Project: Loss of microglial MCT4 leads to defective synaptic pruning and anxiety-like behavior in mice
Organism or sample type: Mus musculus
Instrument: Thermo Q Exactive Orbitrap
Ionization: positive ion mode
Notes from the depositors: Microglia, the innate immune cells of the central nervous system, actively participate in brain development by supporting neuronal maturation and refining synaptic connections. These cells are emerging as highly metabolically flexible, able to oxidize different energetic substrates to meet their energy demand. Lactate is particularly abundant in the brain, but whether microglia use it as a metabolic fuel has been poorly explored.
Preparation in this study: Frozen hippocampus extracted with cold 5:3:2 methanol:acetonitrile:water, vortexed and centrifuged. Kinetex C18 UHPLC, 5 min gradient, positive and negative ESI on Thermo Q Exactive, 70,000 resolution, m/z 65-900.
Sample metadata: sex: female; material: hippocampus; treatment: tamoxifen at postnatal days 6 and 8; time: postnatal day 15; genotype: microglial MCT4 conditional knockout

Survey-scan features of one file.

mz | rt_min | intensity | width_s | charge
122.019 | 1.34 | 2.5e4 | 2 | -
84.081 | 1.35 | 7.5e4 | 62 | -
79.520 | 1.36 | 9.5e4 | 19 | -
101.528 | 1.36 | 6.0e4 | 50 | -
88.525 | 1.36 | 4.0e4 | 8 | -
125.964 | 1.36 | 2.6e4 | 4 | -
138.055 | 1.37 | 3.2e4 | 10 | -
84.960 | 1.37 | 2.8e5 | 51 | -
142.959 | 1.37 | 1.2e5 | 56 | -
161.970 | 1.37 | 6.2e4 | 11 | -
211.132 | 1.37 | 4.1e4 | 1 | -
141.964 | 1.37 | 4.1e4 | 3 | -
266.011 | 1.37 | 3.6e4 | 3 | -
100.024 | 1.37 | 3.4e4 | 4 | -
190.979 | 1.37 | 3.3e4 | 4 | -
227.164 | 1.37 | 2.8e4 | 3 | -
157.974 | 1.38 | 2.1e5 | 28 | -
90.948 | 1.38 | 1.8e5 | 27 | -
73.065 | 1.38 | 1.5e5 | 54 | -
162.968 | 1.38 | 1.4e5 | 31 | -
307.083 | 1.38 | 1.3e5 | 10 | -
135.946 | 1.38 | 3.6e4 | 15 | -
182.962 | 1.38 | 3.4e4 | 3 | -
171.138 | 1.38 | 3.1e4 | 5 | -
264.873 | 1.38 | 2.7e4 | 3 | -
129.979 | 1.38 | 3.6e5 | 55 | -
100.510 | 1.38 | 2.3e5 | 53 | -
144.957 | 1.38 | 1.4e5 | 29 | -
248.901 | 1.38 | 1.1e5 | 28 | -
154.985 | 1.38 | 9.8e4 | 2 | -
204.967 | 1.38 | 7.1e4 | 31 | -
116.972 | 1.38 | 7.0e4 | 28 | -
232.928 | 1.38 | 4.9e4 | 19 | -
125.961 | 1.38 | 4.9e4 | 12 | -
181.029 | 1.38 | 4.7e4 | 12 | -
195.099 | 1.38 | 4.3e4 | 20 | -
107.951 | 1.38 | 4.2e4 | 19 | -
165.983 | 1.38 | 3.7e4 | 3 | -
144.066 | 1.38 | 3.6e4 | 5 | -
120.966 | 1.38 | 3.4e4 | 8 | -
185.154 | 1.38 | 3.3e4 | 8 | -
222.929 | 1.38 | 2.7e4 | 3 | -
108.958 | 1.39 | 1.7e5 | 24 | -
182.977 | 1.39 | 9.0e4 | 11 | -
141.953 | 1.39 | 5.1e4 | 22 | -
154.967 | 1.39 | 4.5e4 | 49 | -
290.887 | 1.39 | 4.2e4 | 25 | -
138.986 | 1.39 | 3.2e4 | 4 | -
209.154 | 1.39 | 3.1e4 | 3 | -
187.960 | 1.39 | 2.8e4 | 3 | -
120.981 | 1.40 | 2.0e5 | 14 | -
90.009 | 1.40 | 1.6e5 | 5 | -
269.284 | 1.40 | 3.7e4 | 14 | -
73.532 | 1.40 | 3.4e4 | 4 | -
131.979 | 1.40 | 3.4e4 | 5 | -
448.979 | 1.40 | 3.0e4 | 2 | -
115.029 | 1.40 | 2.9e4 | 2 | -
142.087 | 1.40 | 2.7e4 | 4 | -
99.512 | 1.41 | 5.4e5 | 52 | -
102.970 | 1.41 | 3.1e5 | 22 | -
91.025 | 1.41 | 1.0e5 | 53 | -
139.964 | 1.41 | 3.2e5 | 60 | -
130.967 | 1.41 | 3.0e5 | 45 | -
160.973 | 1.41 | 9.8e4 | 31 | -
118.943 | 1.41 | 8.9e4 | 27 | -
172.953 | 1.41 | 4.8e4 | 18 | -
136.953 | 1.41 | 4.6e4 | 22 | -
107.529 | 1.41 | 3.6e4 | 8 | -
608.089 | 1.41 | 3.2e4 | 4 | -
137.000 | 1.41 | 3.1e4 | 2 | -
153.033 | 1.41 | 2.7e4 | 4 | -
100.033 | 1.42 | 1.6e5 | 52 | -
98.016 | 1.42 | 8.2e4 | 12 | -
83.038 | 1.42 | 4.3e4 | 14 | -
318.907 | 1.42 | 2.9e4 | 4 | -
209.970 | 1.42 | 2.7e4 | 2 | -
294.000 | 1.42 | 2.6e4 | 4 | -
116.002 | 1.43 | 3.8e5 | 57 | -
155.974 | 1.43 | 2.4e5 | 59 | -
186.981 | 1.43 | 1.6e5 | 60 | -
134.973 | 1.43 | 1.4e5 | 53 | -
102.037 | 1.43 | 6.3e4 | 8 | -
83.517 | 1.43 | 5.9e4 | 4 | -
118.968 | 1.43 | 5.8e4 | 29 | -
119.025 | 1.43 | 4.6e4 | 7 | -
141.965 | 1.43 | 4.5e4 | 8 | -
157.123 | 1.43 | 4.5e4 | 23 | -
215.016 | 1.43 | 3.9e4 | 9 | -
296.971 | 1.43 | 3.8e4 | 14 | -
98.071 | 1.43 | 3.7e4 | 4 | -
93.016 | 1.43 | 3.3e4 | 7 | -
150.014 | 1.43 | 3.1e4 | 8 | -
125.003 | 1.43 | 3.0e4 | 8 | -
273.955 | 1.43 | 2.8e4 | 5 | -
298.877 | 1.44 | 1.6e5 | 7 | -
152.947 | 1.44 | 1.5e5 | 6 | -
255.944 | 1.44 | 1.3e5 | 6 | -
154.984 | 1.44 | 1.1e5 | 5 | -
160.970 | 1.44 | 6.4e4 | 31 | -
170.958 | 1.44 | 6.1e4 | 7 | -
282.905 | 1.44 | 4.8e4 | 28 | -
212.945 | 1.44 | 4.3e4 | 10 | -
173.078 | 1.44 | 4.0e4 | 6 | -
100.967 | 1.44 | 3.7e4 | 10 | -
111.081 | 1.44 | 3.5e4 | 10 | -
124.087 | 1.44 | 3.1e4 | 6 | -
72.045 | 1.44 | 3.0e4 | 5 | -
180.045 | 1.44 | 3.0e4 | 4 | -
129.959 | 1.44 | 3.0e4 | 2 | -
272.919 | 1.44 | 2.8e4 | 2 | -
153.128 | 1.44 | 2.5e4 | 4 | -
164.136 | 1.44 | 4.6e4 | 29 | -
327.881 | 1.44 | 3.4e4 | 13 | -
113.960 | 1.45 | 1.2e5 | 12 | -
98.509 | 1.45 | 1.0e5 | 7 | -
117.028 | 1.45 | 3.7e4 | 4 | -
151.076 | 1.45 | 3.3e4 | 3 | -
105.520 | 1.45 | 6.4e4 | 10 | -
103.037 | 1.45 | 4.7e4 | 13 | -
190.979 | 1.45 | 4.3e4 | 17 | -
123.965 | 1.45 | 4.0e4 | 22 | -
113.036 | 1.45 | 3.1e4 | 2 | -
241.180 | 1.45 | 3.0e4 | 2 | -
90.009 | 1.47 | 1.4e5 | 3 | -
209.154 | 1.47 | 2.8e4 | 2 | -
303.058 | 1.47 | 3.7e4 | 10 | -
100.024 | 1.47 | 3.2e4 | 3 | -
77.001 | 1.48 | 4.0e4 | 13 | -
97.076 | 1.48 | 3.8e4 | 4 | -
183.138 | 1.48 | 3.7e4 | 26 | -
186.987 | 1.48 | 3.7e4 | 15 | -
236.957 | 1.48 | 3.6e4 | 12 | -
179.991 | 1.48 | 2.7e4 | 3 | -
225.131 | 1.48 | 2.6e4 | 2 | -
110.016 | 1.49 | 1.2e5 | 9 | -
288.891 | 1.49 | 4.7e4 | 13 | -
227.128 | 1.49 | 3.7e4 | 5 | -
93.016 | 1.49 | 3.3e4 | 2 | -
286.855 | 1.49 | 4.9e4 | 12 | -
143.011 | 1.49 | 3.2e4 | 7 | -
137.060 | 1.49 | 2.4e4 | 3 | -
108.518 | 1.50 | 6.1e4 | 27 | -
101.509 | 1.50 | 4.7e4 | 4 | -
131.980 | 1.50 | 3.9e4 | 9 | -
167.982 | 1.50 | 2.7e4 | 3 | -
116.962 | 1.51 | 2.7e5 | 56 | -
329.918 | 1.51 | 4.0e4 | 10 | -
217.105 | 1.51 | 3.6e4 | 7 | -
145.990 | 1.51 | 3.6e4 | 5 | -
153.011 | 1.51 | 3.3e4 | 3 | -
249.970 | 1.51 | 3.1e4 | 4 | -
136.112 | 1.51 | 3.0e4 | 2 | -
125.082 | 1.51 | 2.7e4 | 3 | -
104.512 | 1.51 | 2.6e4 | 3 | -
154.994 | 1.52 | 2.4e5 | 1 | -
158.154 | 1.52 | 2.7e4 | 2 | -
87.004 | 1.53 | 3.9e5 | 28 | -
113.036 | 1.53 | 3.1e4 | 4 | -
150.014 | 1.53 | 2.9e4 | 2 | -
151.076 | 1.53 | 2.3e4 | 2 | -
90.009 | 1.54 | 1.8e5 | 5 | -
154.486 | 1.54 | 5.2e4 | 8 | -
158.036 | 1.54 | 5.2e4 | 11 | -
148.977 | 1.55 | 3.9e5 | 32 | -
289.927 | 1.55 | 1.0e5 | 31 | -
135.003 | 1.55 | 8.3e4 | 4 | -
220.891 | 1.55 | 6.8e4 | 8 | -
140.068 | 1.55 | 5.5e4 | 12 | -
112.520 | 1.55 | 5.1e4 | 13 | -
327.881 | 1.55 | 5.1e4 | 7 | -
111.081 | 1.55 | 3.8e4 | 7 | -
282.905 | 1.55 | 3.6e4 | 2 | -
85.028 | 1.55 | 3.1e4 | 2 | -
117.935 | 1.55 | 2.9e4 | 2 | -
131.082 | 1.55 | 2.9e4 | 3 | -
176.972 | 1.55 | 3.7e5 | 43 | -
126.972 | 1.55 | 1.7e5 | 54 | -
154.984 | 1.55 | 1.2e5 | 7 | -
177.980 | 1.55 | 7.4e4 | 10 | -
151.938 | 1.55 | 4.1e4 | 19 | -
100.967 | 1.55 | 4.0e4 | 10 | -
211.133 | 1.55 | 3.6e4 | 16 | -
100.039 | 1.55 | 3.2e4 | 6 | -
211.169 | 1.55 | 3.0e4 | 6 | -
318.887 | 1.55 | 3.0e4 | 4 | -
283.019 | 1.55 | 2.9e4 | 2 | -
135.970 | 1.55 | 2.8e4 | 2 | -
114.964 | 1.56 | 3.2e5 | 57 | 1
98.014 | 1.56 | 2.6e5 | 57 | -
114.972 | 1.56 | 2.2e5 | 52 | -
72.937 | 1.56 | 2.0e5 | 60 | -
100.932 | 1.56 | 7.7e4 | 54 | -
100.014 | 1.56 | 4.8e4 | 27 | -
316.915 | 1.56 | 3.7e4 | 4 | -
264.873 | 1.56 | 3.0e4 | 5 | -
287.889 | 1.56 | 5.3e5 | 14 | -
90.977 | 1.56 | 4.0e5 | 8 | -
209.946 | 1.56 | 3.8e5 | 11 | -
236.907 | 1.56 | 3.5e5 | 4 | -
184.986 | 1.56 | 3.5e5 | 58 | -
